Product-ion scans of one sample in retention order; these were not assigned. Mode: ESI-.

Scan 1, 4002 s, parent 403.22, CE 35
155.24(7)  158.92(8)  174.84(6)  205.14(8)  217.26(6)  219.38(6)  244.80(7)  247.19(19)  253.28(5)  261.24(6)  287.00(22)  298.63(9)  307.26(17)  313.17(9)  331.27(8)  339.30(80)  351.28(5)  357.10(100)  357.96(8)  359.21(38)  360.08(6)  365.19(14)  366.19(8)  367.40(48)  371.00(5)  375.40(10)  383.01(6)  385.20(78)

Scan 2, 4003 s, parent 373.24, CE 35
199.18(5)  259.05(4)  271.24(4)  273.55(3)  287.67(2)  301.05(8)  311.20(4)  313.20(3)  327.12(22)  329.20(7)  330.10(3)  337.21(16)  338.08(3)  339.25(2)  344.94(3)  355.41(100)  357.26(8)

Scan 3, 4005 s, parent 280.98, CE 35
95.31(2)  96.88(12)  98.89(3)  124.91(5)  138.01(7)  141.04(9)  149.07(16)  165.29(3)  169.25(6)  186.97(11)  213.23(5)  215.08(5)  219.36(6)  222.04(7)  222.87(3)  235.05(14)  237.16(62)  239.21(22)  240.85(7)  242.28(5)  245.31(8)  253.14(15)  263.18(100)  263.87(3)  265.17(40)  281.11(3)

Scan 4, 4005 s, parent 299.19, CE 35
93.01(4)  159.19(2)  181.14(2)  211.31(2)  219.14(2)  221.17(5)  227.16(5)  234.38(3)  237.25(60)  238.18(4)  245.30(4)  253.24(15)  254.06(5)  255.10(25)  263.14(21)  271.18(3)  281.23(100)  283.10(9)  283.98(5)

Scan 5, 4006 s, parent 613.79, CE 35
272.07(11)  295.31(26)  303.10(16)  313.06(15)  355.35(16)  370.82(20)  397.11(13)  413.34(8)  415.55(7)  465.05(10)  479.12(15)  508.12(12)  509.11(11)  517.82(11)  534.26(11)  544.94(11)  552.25(14)  556.27(22)  558.98(25)  567.61(100)  577.52(7)  585.10(8)  590.66(22)  591.72(25)  593.35(8)  594.59(59)  595.27(65)  595.96(31)

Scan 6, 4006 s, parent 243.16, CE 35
174.95(2)  181.20(100)  199.18(6)  225.17(41)  227.10(3)

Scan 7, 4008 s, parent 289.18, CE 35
271.26(100)  273.29(3)

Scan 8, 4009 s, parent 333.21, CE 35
255.24(8)  271.29(15)  273.31(4)  287.21(3)  289.20(5)  291.22(3)  297.28(14)  299.27(4)  315.16(100)  316.50(2)

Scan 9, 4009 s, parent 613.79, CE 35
203.98(12)  243.91(23)  271.54(19)  309.22(21)  386.40(23)  421.20(35)  476.89(19)  485.92(25)  500.05(9)  502.80(30)  509.19(19)  524.46(100)  528.37(25)  537.41(34)  539.60(39)  556.94(18)  567.67(73)  568.52(31)  570.14(80)  578.19(14)  579.61(21)  583.12(23)  590.03(9)  591.02(97)  591.84(72)  595.27(51)  596.30(43)  598.32(13)

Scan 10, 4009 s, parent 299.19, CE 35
187.24(3)  211.27(8)  213.31(3)  237.22(41)  239.24(3)  241.12(11)  253.26(39)  255.23(36)  256.33(4)  257.60(3)  261.95(2)  263.20(19)  281.21(100)  283.09(20)  284.08(6)

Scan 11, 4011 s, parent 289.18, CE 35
261.73(2)  271.20(100)  273.27(3)

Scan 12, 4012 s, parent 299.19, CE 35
137.12(3)  141.23(3)  151.14(2)  183.16(4)  184.87(3)  207.02(2)  211.17(5)  219.24(6)  221.17(11)  223.13(3)  225.26(4)  237.26(56)  239.22(3)  245.31(3)  250.95(4)  253.20(22)  255.28(26)  257.22(2)  261.74(2)  263.19(39)  271.13(4)  279.41(3)  281.18(100)  283.08(29)

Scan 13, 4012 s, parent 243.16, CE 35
112.92(3)  181.17(100)  197.14(3)  199.10(6)  207.03(2)  210.96(3)  225.21(31)  225.98(7)  227.23(7)

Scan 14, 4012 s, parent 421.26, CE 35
144.78(8)  185.31(9)  233.10(9)  250.38(42)  254.94(23)  265.18(5)  305.31(9)  305.93(10)  307.23(22)  321.69(16)  323.28(24)  325.25(76)  329.26(16)  339.57(16)  341.43(26)  343.48(10)  345.51(17)  351.13(14)  353.37(38)  357.34(100)  364.20(14)  373.18(20)  375.10(15)  377.49(45)  385.33(24)  386.24(34)  403.21(36)  403.83(13)

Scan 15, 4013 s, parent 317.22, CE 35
146.89(2)  299.21(100)

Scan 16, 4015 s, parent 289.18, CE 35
271.28(100)  273.20(4)

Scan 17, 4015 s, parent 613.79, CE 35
270.22(9)  419.30(4)  420.82(6)  432.22(7)  436.59(5)  443.46(6)  457.44(11)  461.20(4)  492.37(5)  512.29(12)  524.63(4)  528.46(10)  529.27(8)  539.96(7)  566.96(100)  568.04(34)  570.43(18)  571.19(19)  572.00(14)  577.13(29)  581.03(5)  584.21(6)  585.93(8)  596.01(31)  604.66(7)  610.69(12)

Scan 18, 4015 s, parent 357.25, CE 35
215.00(3)  271.16(5)  285.20(4)  289.13(2)  295.28(2)  297.27(2)  299.15(2)  311.09(21)  312.87(5)  315.34(3)  321.24(6)  323.29(16)  337.17(3)  339.28(100)  341.34(20)

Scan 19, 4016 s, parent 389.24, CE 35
159.05(4)  171.11(5)  173.06(8)  195.15(3)  199.15(6)  204.86(6)  219.09(15)  247.09(4)  254.25(5)  261.08(3)  269.01(3)  275.12(8)  285.35(5)  293.05(28)  295.20(5)  315.22(4)  316.08(8)  327.47(7)  337.54(8)  339.27(6)  343.11(16)  345.40(7)  347.28(4)  353.20(24)  355.23(4)  357.32(5)  371.31(100)  373.32(14)

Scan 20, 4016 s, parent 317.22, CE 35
273.05(5)  299.25(100)  299.94(2)

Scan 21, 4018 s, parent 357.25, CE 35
255.14(16)  339.33(100)

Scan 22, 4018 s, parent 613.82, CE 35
223.24(10)  251.04(26)  257.37(13)  301.29(10)  382.87(23)  399.52(26)  452.20(30)  457.10(9)  485.05(13)  500.39(10)  513.16(32)  514.26(7)  517.30(15)  539.47(9)  545.24(70)  550.13(33)  553.35(10)  557.41(21)  567.10(70)  569.79(99)  577.41(20)  582.48(19)  591.73(15)  594.81(54)  595.67(73)  596.49(100)  598.40(29)  606.88(20)

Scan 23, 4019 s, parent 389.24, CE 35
185.17(6)  233.17(4)  243.02(5)  247.20(11)  257.21(4)  261.30(6)  273.36(3)  275.33(29)  288.94(6)  293.05(11)  304.83(6)  312.24(2)  313.18(12)  327.26(13)  328.08(2)  329.28(4)  329.95(3)  339.48(3)  343.33(30)  344.14(3)  345.46(6)  351.08(4)  353.39(16)  355.29(5)  359.33(2)  360.31(4)  371.21(100)  375.61(3)

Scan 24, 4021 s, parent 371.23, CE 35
183.18(2)  199.00(2)  261.26(2)  269.20(4)  287.27(3)  303.28(5)  312.70(3)  327.34(4)  329.19(3)  335.29(7)  353.22(100)  355.15(5)

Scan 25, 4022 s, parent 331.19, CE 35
234.97(7)  269.35(4)  285.21(4)  295.36(23)  301.00(2)  313.29(100)  315.17(3)

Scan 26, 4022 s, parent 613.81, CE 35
271.30(10)  285.19(30)  293.34(48)  295.37(8)  305.34(9)  363.38(7)  365.38(27)  452.14(10)  460.51(7)  467.14(17)  468.17(6)  471.01(11)  484.92(15)  497.22(7)  517.27(15)  518.43(10)  519.65(7)  533.02(8)  540.89(7)  552.36(13)  556.11(7)  567.22(54)  576.88(13)  595.06(56)  596.14(45)  604.96(27)  605.62(100)  607.71(14)

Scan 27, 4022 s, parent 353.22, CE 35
163.09(3)  199.27(2)  257.20(5)  259.35(7)  263.12(3)  266.96(4)  268.98(2)  293.29(2)  297.17(3)  307.08(6)  309.34(5)  317.23(6)  321.33(3)  333.41(2)  335.27(100)  337.35(25)

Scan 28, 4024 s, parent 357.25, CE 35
157.12(2)  186.98(2)  229.03(3)  256.72(2)  271.25(2)  285.25(5)  297.32(6)  301.40(5)  311.08(10)  313.30(6)  319.14(3)  321.37(3)  323.27(6)  339.24(100)  341.45(18)

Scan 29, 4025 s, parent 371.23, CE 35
131.02(3)  199.00(4)  241.32(3)  255.42(2)  269.27(3)  277.45(4)  281.35(2)  285.40(3)  287.09(2)  301.16(2)  311.10(3)  325.14(6)  327.10(13)  329.22(5)  335.34(4)  337.47(2)  353.27(100)

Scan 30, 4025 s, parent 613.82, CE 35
207.06(37)  267.24(15)  369.65(12)  392.27(8)  425.41(11)  426.32(9)  457.32(10)  459.38(10)  482.27(8)  484.96(18)  512.06(13)  515.35(14)  517.51(71)  531.34(7)  546.13(18)  546.87(17)  556.89(48)  566.87(100)  568.53(17)  570.21(39)  571.73(8)  577.79(30)  583.14(30)  590.79(18)  595.50(46)  596.41(40)  599.13(12)  600.16(25)

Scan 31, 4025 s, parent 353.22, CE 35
251.01(5)  259.29(12)  283.14(3)  307.21(5)  309.16(8)  311.62(4)  325.22(3)  335.23(100)  337.18(12)

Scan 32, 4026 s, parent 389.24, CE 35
159.15(2)  164.07(10)  184.94(4)  218.98(2)  233.20(2)  257.34(5)  275.52(3)  288.88(8)  293.02(11)  294.23(6)  295.42(2)  297.08(3)  315.30(2)  321.12(2)  329.06(7)  343.25(25)  344.08(4)  345.01(13)  346.39(5)  351.11(4)  353.25(12)  354.07(3)  357.34(13)  371.29(100)  372.30(9)

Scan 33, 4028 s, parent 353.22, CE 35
243.06(2)  255.09(3)  259.47(5)  307.20(2)  309.15(8)  317.23(4)  333.33(2)  335.26(100)  336.01(3)  337.32(9)

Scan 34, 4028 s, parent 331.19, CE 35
234.94(2)  269.25(2)  285.05(3)  287.31(2)  295.21(24)  297.22(3)  313.26(100)

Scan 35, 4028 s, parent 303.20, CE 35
259.01(2)  285.22(100)

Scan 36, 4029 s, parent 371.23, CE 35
154.96(2)  259.07(4)  309.51(4)  311.22(7)  325.21(6)  335.34(4)  339.40(3)  343.30(2)  353.27(100)  355.29(4)

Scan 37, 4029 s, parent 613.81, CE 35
284.17(3)  295.32(9)  311.12(6)  334.10(5)  387.26(9)  388.09(3)  397.15(10)  398.28(16)  415.12(21)  419.27(18)  437.58(5)  460.51(9)  482.08(19)  498.26(11)  505.06(5)  522.12(34)  549.28(8)  552.22(8)  557.29(5)  558.01(9)  559.79(14)  567.24(3)  569.16(8)  577.73(6)  584.29(12)  595.10(100)  596.06(52)  604.89(9)

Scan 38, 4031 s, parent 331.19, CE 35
235.08(3)  269.18(5)  287.19(3)  295.30(31)  297.32(3)  313.20(100)  315.29(3)

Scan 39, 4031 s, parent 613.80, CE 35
301.25(23)  317.19(15)  369.30(100)  370.76(22)  432.41(22)  449.47(60)  455.67(30)  469.21(41)  495.25(27)  500.07(35)  517.29(63)  524.07(21)  528.13(31)  545.94(45)  554.55(18)  556.45(32)  561.50(66)  567.41(21)  568.15(57)  570.28(17)  577.39(54)  580.16(28)  582.65(14)  588.74(11)  591.65(49)  593.12(10)  596.26(33)

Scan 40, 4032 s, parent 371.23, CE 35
110.98(5)  228.55(4)  244.98(2)  285.35(3)  287.44(12)  301.18(6)  304.76(2)  311.33(7)  313.73(8)  315.15(2)  327.24(11)  327.92(2)  329.04(6)  329.93(2)  333.03(3)  337.13(12)  339.39(9)  355.25(100)  355.99(6)  357.28(14)  369.12(6)

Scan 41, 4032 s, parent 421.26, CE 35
165.06(9)  185.06(8)  242.90(18)  262.86(6)  272.74(15)  321.08(5)  323.26(22)  325.53(5)  339.29(56)  347.77(12)  357.39(73)  358.33(5)  359.46(8)  363.44(8)  365.22(6)  367.49(11)  375.13(100)  376.03(5)  377.50(11)  378.41(16)  384.02(4)  385.09(9)  386.13(13)  393.03(10)  393.75(5)  403.25(66)  404.30(8)  421.35(4)

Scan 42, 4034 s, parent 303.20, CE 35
259.18(2)  285.29(100)  287.15(2)

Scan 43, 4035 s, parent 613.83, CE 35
197.09(16)  199.05(12)  212.05(19)  265.32(12)  269.33(76)  371.92(7)  374.91(36)  381.48(13)  396.06(23)  425.18(29)  458.42(19)  465.59(6)  470.64(6)  496.36(24)  512.66(7)  516.49(17)  517.21(18)  537.30(10)  546.01(16)  567.10(100)  568.46(10)  570.39(18)  576.28(7)  581.48(9)  583.02(6)  584.25(38)  595.21(61)  596.83(44)

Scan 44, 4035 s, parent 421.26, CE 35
125.16(16)  149.04(13)  160.08(10)  168.99(20)  182.92(16)  230.67(13)  240.82(16)  297.05(9)  301.51(16)  325.45(34)  339.35(46)  341.10(36)  343.43(29)  353.08(57)  357.27(100)  359.25(39)  361.31(10)  367.36(10)  375.23(78)  376.98(43)  378.24(15)  385.18(54)  386.18(32)  393.02(13)  401.43(13)  402.71(87)  403.38(30)  406.05(11)

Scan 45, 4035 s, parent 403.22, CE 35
174.79(3)  184.99(3)  201.18(5)  227.31(5)  233.02(3)  243.17(7)  261.01(7)  271.28(12)  289.28(13)  299.01(12)  306.68(11)  315.15(5)  317.25(15)  321.14(6)  327.47(4)  329.06(4)  339.30(7)  340.23(4)  340.85(7)  355.19(6)  357.11(82)  359.40(5)  367.42(21)  369.27(7)  371.59(3)  383.55(4)  385.26(100)  386.11(3)

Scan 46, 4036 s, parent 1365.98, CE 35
924.17(33)  1160.55(27)  1205.93(100)  1317.63(49)

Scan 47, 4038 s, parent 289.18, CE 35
271.22(100)  273.25(3)

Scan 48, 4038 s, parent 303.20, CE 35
259.06(3)  285.17(100)

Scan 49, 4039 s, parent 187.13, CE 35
58.88(100)  86.73(8)  90.91(4)  102.85(4)  111.17(4)  123.36(4)  125.22(16)  141.12(6)  142.88(38)  151.30(3)  168.32(11)  169.10(25)  171.14(2)

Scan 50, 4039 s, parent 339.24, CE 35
143.81(2)  183.05(22)  184.13(3)  197.01(3)  225.09(3)  255.71(2)  293.19(2)  295.13(11)  303.24(7)  311.23(4)  313.42(2)  321.26(100)  321.97(3)  323.27(14)

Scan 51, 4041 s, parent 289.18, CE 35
271.20(100)  273.21(2)

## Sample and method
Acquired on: LTQ-FT (Thermo Fisher Scientific)
Sample: a blank or control run
Data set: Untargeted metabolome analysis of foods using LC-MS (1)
